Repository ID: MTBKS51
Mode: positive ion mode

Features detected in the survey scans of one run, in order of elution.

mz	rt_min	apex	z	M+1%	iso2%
341.132	4.67	6.6e1	-	-	-
540.230	4.68	8.3e1	1	29	-
609.183	4.68	5.1e1	-	-	-
219.099	4.68	1.5e2	-	-	-
460.117	4.71	5.0e1	-	-	-
512.200	4.72	1.1e2	1	28	21
397.157	4.72	3.7e1	-	-	-
374.140	4.73	9.5e1	-	-	-
410.026	4.74	4.2e1	-	-	-
102.013	4.75	4.6e1	-	-	-
464.212	4.79	9.1e1	-	-	-
123.043	4.79	8.2e1	-	-	-
186.955	4.79	6.7e1	-	-	-
137.059	4.79	5.3e1	-	-	-
343.112	4.79	5.3e1	-	-	-
450.192	4.79	1.6e2	1	28	-
257.099	4.79	1.3e2	-	-	-
473.071	4.79	1.1e2	-	-	-
325.104	4.79	8.0e1	-	-	-
147.044	4.79	4.4e1	-	-	-
443.115	4.80	8.3e1	-	-	-
355.112	4.81	8.1e1	1	29	-
347.125	4.83	3.8e1	-	-	-
141.959	4.85	6.4e1	-	-	-
353.163	4.86	7.4e1	-	-	-
589.115	4.87	5.2e1	-	-	-
619.068	4.88	9.6e1	1	31	-
1143.214	4.88	8.4e1	1	60	-
412.005	4.88	7.2e1	-	-	-
757.161	4.88	6.5e1	1	46	-
1080.163	4.88	5.1e1	-	-	-
335.056	4.88	5.0e1	-	-	-
426.157	4.89	1.2e2	-	-	-
1073.167	4.89	1.0e2	-	-	-
369.095	4.89	8.9e1	-	-	-
193.125	4.89	5.6e1	-	-	-
871.184	4.89	5.0e1	-	-	-
1038.268	4.90	1.5e2	1	47	40
1414.239	4.90	1.5e2	-	-	-
700.155	4.90	1.5e2	-	-	-
207.287	4.90	1.3e2	-	-	-
503.117	4.90	9.8e1	1	29	-
663.116	4.90	7.5e1	1	54	-
1413.237	4.90	7.5e1	-	-	-
1399.229	4.90	6.6e1	1	68	62
373.074	4.90	6.5e1	-	-	-
696.162	4.90	6.2e1	-	-	-
695.143	4.90	6.2e1	-	-	-
1378.382	4.90	5.3e1	-	-	-
1361.325	4.90	5.2e1	1	75	-
1420.264	4.90	4.5e1	-	-	-
989.209	4.90	4.3e1	-	-	-
367.012	4.90	4.0e1	-	-	-
1070.198	4.90	4.0e1	-	-	-
1059.158	4.90	1.4e2	1	61	40
545.121	4.90	1.3e2	1	30	-
1019.225	4.90	1.2e2	-	-	-
531.104	4.90	9.5e1	-	-	-
665.138	4.90	8.6e1	-	-	-
327.070	4.90	6.9e1	-	-	-
601.058	4.90	6.0e1	1	53	-
547.139	4.90	5.9e1	-	-	-
885.191	4.90	4.1e1	-	-	-
380.045	4.90	4.1e1	-	-	-
1036.248	4.90	3.9e1	-	-	-
1048.682	4.90	3.9e1	-	-	-
513.090	4.91	1.2e2	-	-	-
413.014	4.91	6.4e1	-	-	-
809.315	4.91	6.2e1	1	54	-
1043.200	4.91	5.9e1	-	-	-
655.212	4.91	5.9e1	-	-	-
738.079	4.91	5.8e1	-	-	-
356.069	4.91	4.6e1	-	-	-
392.039	4.92	1.4e2	-	-	-
355.065	4.92	5.6e1	-	-	-
350.006	4.93	1.1e2	-	-	-
229.974	4.93	7.0e1	-	-	-
351.012	4.93	6.7e1	-	-	-
251.184	4.93	5.3e1	-	-	-
186.959	4.95	4.9e1	-	-	-
366.052	4.95	3.8e1	-	-	-
335.158	4.96	6.4e1	-	-	-
945.359	4.96	4.7e1	-	-	-
733.095	4.97	7.5e1	-	-	-
529.024	4.97	5.5e1	-	-	-
743.079	4.97	5.4e1	-	-	-
386.138	4.97	4.8e1	-	-	-
732.084	4.97	4.7e1	-	-	-
531.109	4.97	4.2e1	-	-	-
719.101	4.98	1.5e2	-	-	-
339.067	4.98	1.5e2	-	-	-
739.083	4.98	7.6e1	-	-	-
373.137	4.98	4.2e1	-	-	-
365.040	4.99	1.5e2	-	-	-
372.124	4.99	1.1e2	-	-	-
733.078	4.99	9.9e1	-	-	-
545.129	4.99	6.2e1	-	-	-
326.063	4.99	5.9e1	-	-	-
353.168	4.99	5.4e1	-	-	-
503.122	4.99	4.3e1	-	-	-
718.041	5.00	3.7e1	-	-	-
371.204	5.01	5.4e1	-	-	-
559.199	5.01	3.9e1	-	-	-
1181.296	5.02	7.8e1	1	57	-
209.154	5.02	7.7e1	-	-	-
341.131	5.05	7.2e1	-	-	-
493.177	5.05	5.3e1	-	-	-
182.188	5.07	1.1e2	1	20	-
141.957	5.07	6.1e1	-	-	-
718.269	5.08	5.9e1	-	-	-
573.260	5.10	8.6e1	1	45	-
612.108	5.11	7.1e1	-	-	-
317.045	5.11	6.4e1	-	-	-
576.223	5.11	4.4e1	-	-	-
335.059	5.12	1.1e2	-	-	-
541.188	5.12	6.7e1	1	49	-
207.138	5.12	6.4e1	-	-	-
191.140	5.12	1.2e2	-	-	-
559.200	5.13	1.0e2	-	-	-
182.079	5.14	9.4e1	-	-	-
335.155	5.16	4.4e1	-	-	-
209.151	5.20	8.3e1	-	-	-
518.029	5.20	5.3e1	-	-	-
437.060	5.21	8.2e1	-	-	-
408.112	5.21	4.3e1	-	-	-
222.096	5.22	1.5e2	-	-	-
384.150	5.22	6.7e1	-	-	-
188.107	5.23	5.6e1	-	-	-
664.288	5.23	4.2e1	1	64	-
400.144	5.23	6.0e1	-	-	-
355.112	5.25	3.7e1	-	-	-
472.151	5.26	6.5e1	-	-	-
502.164	5.27	4.6e1	1	53	-
747.319	5.30	8.3e1	1	55	-
335.058	5.31	4.9e1	-	-	-
191.138	5.32	4.4e1	-	-	-
823.329	5.33	7.8e1	-	-	-
388.154	5.34	5.2e1	-	-	-
799.299	5.34	4.4e1	-	-	-
839.329	5.35	1.3e2	-	-	-
642.249	5.37	7.5e1	1	49	-
335.061	5.37	4.1e1	-	-	-
207.103	5.39	3.8e1	-	-	-
541.186	5.40	8.5e1	-	-	-
161.094	5.40	3.7e1	-	-	-
502.166	5.40	1.4e2	1	39	-
441.075	5.40	6.0e1	-	-	-
207.065	5.41	6.8e1	-	-	-
369.115	5.42	6.0e1	-	-	-
624.220	5.43	3.9e1	-	-	-
577.182	5.44	6.3e1	-	-	-
102.013	5.46	4.9e1	-	-	-
111.984	5.46	4.0e1	-	-	-
662.273	5.47	6.4e1	-	-	-
207.061	5.47	4.4e1	-	-	-
610.204	5.52	5.0e1	-	-	-
182.081	5.53	4.5e1	-	-	-
871.315	5.54	5.1e1	-	-	-
457.200	5.59	9.5e1	-	-	-
141.959	5.59	7.1e1	-	-	-
191.141	5.61	5.3e1	-	-	-
209.153	5.61	4.1e1	-	-	-
154.990	5.63	4.3e1	-	-	-
649.283	5.70	5.1e1	-	-	-
777.317	5.70	4.1e1	-	-	-
207.152	5.71	3.9e1	-	-	-
665.279	5.72	1.0e2	1	47	-
335.053	5.72	3.9e1	-	-	-
209.151	5.73	9.5e1	-	-	-
592.169	5.73	8.5e1	1	43	17
351.104	5.73	7.8e1	-	-	-
309.225	5.73	6.3e1	-	-	-
559.197	5.73	4.3e1	-	-	-
207.063	5.74	1.1e2	-	-	-
603.277	5.74	7.3e1	1	44	-
646.090	5.74	4.9e1	-	-	-
457.202	5.75	1.2e2	1	35	-
809.319	5.75	1.1e2	1	52	-
647.104	5.78	4.1e1	1	47	-
191.143	5.81	6.9e1	-	-	-
439.190	5.83	5.7e1	-	-	-
335.057	5.84	4.7e1	-	-	-
186.954	5.85	6.6e1	-	-	-
955.243	5.89	5.0e1	-	-	-
414.159	5.89	1.4e2	-	-	-
837.352	5.89	1.2e2	-	-	-
436.115	5.89	6.3e1	-	-	-
454.082	5.89	4.4e1	-	-	-
1026.188	5.89	3.8e1	-	-	-
218.101	5.90	1.6e2	-	-	-
837.345	5.90	1.2e2	-	-	-
420.143	5.90	5.7e1	-	-	-
536.038	5.90	5.1e1	-	-	-
899.245	5.90	5.1e1	-	-	-
891.271	5.90	4.1e1	-	-	-
449.071	5.90	3.9e1	-	-	-
238.110	5.91	1.6e2	-	-	-
502.079	5.91	6.7e1	1	27	-
714.281	5.91	5.8e1	-	-	-
516.068	5.91	5.0e1	-	-	-
536.027	5.91	5.0e1	-	-	-
892.303	5.91	4.8e1	1	40	-
766.141	5.91	4.5e1	-	-	-
252.107	5.92	1.4e2	-	-	-
414.155	5.92	1.2e2	-	-	-
524.127	5.92	5.6e1	-	-	-
474.158	5.93	6.3e1	-	-	-
838.345	5.93	6.2e1	-	-	-
202.125	5.94	1.4e2	-	-	-
533.039	5.94	5.7e1	-	-	-
531.046	5.94	4.3e1	-	-	-
619.272	5.95	7.3e1	-	-	-
534.039	5.96	1.1e2	-	-	-
434.071	5.97	8.9e1	1	23	-
141.957	5.97	4.8e1	-	-	-
369.112	6.00	8.9e1	-	-	-
635.262	6.02	6.2e1	-	-	-
141.959	6.07	6.0e1	-	-	-
102.012	6.16	4.4e1	-	-	-
575.170	6.17	5.8e1	-	-	-
823.333	6.18	6.7e1	1	48	-
207.066	6.21	4.2e1	-	-	-
141.958	6.24	6.6e1	-	-	-
154.990	6.24	3.9e1	-	-	-
209.151	6.29	4.6e1	-	-	-
560.228	6.32	3.9e1	-	-	-
335.057	6.33	5.0e1	-	-	-
560.220	6.33	5.0e1	-	-	-
596.116	6.34	1.2e2	-	-	-
421.181	6.34	4.7e1	-	-	-
507.176	6.34	3.9e1	-	-	-
191.141	6.35	1.2e2	-	-	-
567.163	6.35	6.7e1	-	-	-
154.986	6.35	5.2e1	-	-	-
597.123	6.37	8.4e1	-	-	-
154.989	6.38	4.1e1	-	-	-
421.179	6.41	3.8e1	-	-	-
149.951	6.42	3.7e1	-	-	-
369.113	6.44	1.4e2	1	20	-
526.197	6.44	5.7e1	1	23	-
647.198	6.46	5.8e1	-	-	-
154.991	6.56	3.9e1	-	-	-
158.002	6.62	1.1e2	-	-	-
149.953	6.64	4.6e1	-	-	-
186.956	6.66	9.5e1	-	-	-
102.016	6.73	4.1e1	-	-	-
154.989	6.91	4.4e1	-	-	-
102.012	6.96	4.2e1	-	-	-
182.969	6.96	3.8e1	-	-	-
141.959	6.98	7.5e1	-	-	-
154.987	7.04	4.4e1	-	-	-
149.953	7.08	4.9e1	-	-	-
154.985	7.13	5.5e1	-	-	-
128.951	7.27	9.2e1	-	-	-
141.958	7.28	7.5e1	-	-	-
111.983	7.31	4.7e1	-	-	-
149.952	7.37	4.2e1	-	-	-
102.014	7.38	5.0e1	-	-	-
111.980	7.40	4.1e1	-	-	-
154.984	7.47	4.2e1	-	-	-
182.973	7.50	3.9e1	-	-	-
111.982	7.59	4.4e1	-	-	-
154.989	7.64	5.4e1	-	-	-
186.954	7.68	8.4e1	-	-	-
111.985	7.75	4.6e1	-	-	-
482.220	7.81	4.1e1	-	-	-
102.014	7.83	5.3e1	-	-	-
111.982	7.83	4.1e1	-	-	-
154.985	7.88	4.6e1	-	-	-
141.959	7.89	6.8e1	-	-	-
182.972	7.91	3.9e1	-	-	-
317.047	7.93	5.8e1	-	-	-
519.114	7.93	3.9e1	-	-	-
482.217	7.94	1.3e2	-	-	-
518.102	7.95	6.9e1	-	-	-
335.058	7.97	6.9e1	-	-	-
111.981	7.97	3.9e1	-	-	-
182.974	7.97	3.8e1	-	-	-
130.966	8.02	1.2e2	-	-	-
317.052	8.02	4.8e1	1	19	-
102.012	8.02	4.3e1	-	-	-
154.988	8.13	5.7e1	-	-	-
228.194	8.15	6.1e1	-	-	-
335.054	8.17	4.3e1	-	-	-
661.251	8.25	4.6e1	-	-	-
141.959	8.28	6.7e1	1	14	-
130.007	8.32	8.3e1	-	-	-
102.014	8.41	4.4e1	-	-	-
154.990	8.44	4.6e1	-	-	-
387.172	8.45	4.2e1	-	-	-
111.982	8.48	4.6e1	-	-	-
149.952	8.55	5.2e1	-	-	-
141.959	8.56	6.7e1	-	-	-
182.973	8.57	3.8e1	-	-	-
186.956	8.59	9.6e1	-	-	-
130.005	8.64	6.4e1	-	-	-
141.957	8.70	6.0e1	-	-	-
111.983	8.76	3.8e1	-	-	-
110.017	8.77	5.3e1	-	-	-
102.012	8.77	4.1e1	-	-	-
186.956	8.83	9.9e1	1	14	-
676.265	8.83	4.5e1	-	-	-
141.960	8.84	6.0e1	-	-	-
432.235	8.90	1.5e2	-	-	-
795.334	8.90	6.3e1	-	-	-
466.214	8.90	1.5e2	1	33	-
419.220	8.90	9.7e1	-	-	-
425.133	8.90	9.7e1	-	-	-
488.255	8.90	6.9e1	-	-	-
826.257	8.90	6.2e1	-	-	-
827.265	8.90	5.9e1	1	38	-
147.064	8.90	4.3e1	-	-	-
466.218	8.91	1.5e2	1	37	-
409.157	8.91	9.2e1	1	40	-
369.167	8.91	8.3e1	1	35	-
487.093	8.91	7.1e1	-	-	-
366.038	8.91	4.2e1	-	-	-
486.092	8.92	1.1e2	-	-	-
369.163	8.92	8.6e1	1	34	-
811.301	8.92	3.7e1	-	-	-
281.098	8.93	9.4e1	1	19	-
366.033	8.93	3.8e1	-	-	-
288.287	8.96	4.0e1	-	-	-
432.230	8.96	1.4e2	-	-	-
675.265	8.97	4.5e1	-	-	-
130.006	8.98	6.3e1	-	-	-
475.250	8.99	4.6e1	-	-	-
433.243	9.00	4.1e1	-	-	-
487.094	9.01	5.3e1	-	-	-
154.987	9.05	4.2e1	-	-	-
475.248	9.06	4.2e1	-	-	-
369.166	9.07	4.9e1	-	-	-
405.205	9.10	6.4e1	-	-	-
486.086	9.14	5.1e1	-	-	-
186.957	9.15	7.7e1	-	-	-
432.230	9.18	1.2e2	-	-	-
288.288	9.19	6.6e1	-	-	-
487.100	9.20	3.8e1	-	-	-
409.161	9.23	6.1e1	-	-	-
242.283	9.24	4.6e1	-	-	-
432.233	9.25	9.9e1	-	-	-
486.098	9.27	4.2e1	-	-	-
425.128	9.28	4.9e1	-	-	-
169.976	9.29	4.1e1	-	-	-
404.201	9.30	1.3e2	-	-	-
102.012	9.35	4.6e1	-	-	-
111.984	9.40	3.8e1	-	-	-
474.247	9.43	8.2e1	-	-	-
154.989	9.43	4.4e1	-	-	-
153.951	9.43	4.2e1	-	-	-
121.065	9.44	8.8e1	-	-	-
389.180	9.44	5.8e1	-	-	-
466.218	9.44	4.7e1	-	-	-
281.099	9.44	4.4e1	-	-	-
389.188	9.46	5.0e1	-	-	-
409.155	9.47	5.9e1	-	-	-
154.984	9.48	4.3e1	-	-	-
130.007	9.55	8.0e1	-	-	-
141.959	9.55	6.7e1	-	-	-
288.281	9.55	4.0e1	-	-	-
387.180	9.60	5.2e1	-	-	-
288.286	9.60	3.8e1	-	-	-
186.956	9.61	9.1e1	-	-	-
139.987	9.61	3.7e1	-	-	-
111.984	9.65	3.8e1	-	-	-
186.954	9.67	7.9e1	-	-	-
141.958	9.72	6.4e1	-	-	-
154.989	9.75	4.2e1	-	-	-
112.015	9.87	8.5e1	-	-	-
337.233	9.89	7.6e1	-	-	-
151.951	9.92	4.3e1	-	-	-
130.966	9.93	6.7e1	-	-	-
158.001	9.94	1.0e2	-	-	-
332.278	9.98	4.9e1	-	-	-
191.178	9.99	1.0e2	-	-	-
297.241	9.99	7.1e1	-	-	-
209.190	9.99	4.1e1	-	-	-
135.116	10.00	1.0e2	1	12	-
297.239	10.03	6.5e1	-	-	-
186.955	10.04	8.0e1	-	-	-
390.316	10.09	9.3e1	-	-	-
337.233	10.09	8.5e1	-	-	-
130.965	10.10	7.1e1	-	-	-
376.301	10.10	6.6e1	-	-	-
139.986	10.10	3.7e1	-	-	-
381.258	10.11	5.5e1	-	-	-
186.957	10.12	8.0e1	-	-	-
130.963	10.16	6.5e1	-	-	-
153.951	10.16	4.9e1	-	-	-
154.989	10.17	4.2e1	-	-	-
141.959	10.23	6.2e1	1	11	30
182.967	10.26	4.5e1	-	-	-
354.282	10.27	7.3e1	-	-	-
376.299	10.32	3.8e1	-	-	-
128.952	10.37	6.1e1	-	-	-
191.180	10.39	5.6e1	-	-	-
149.953	10.42	7.9e1	-	-	-
154.989	10.43	4.1e1	-	-	-
128.950	10.50	5.9e1	-	-	-
337.234	10.52	5.1e1	-	-	-
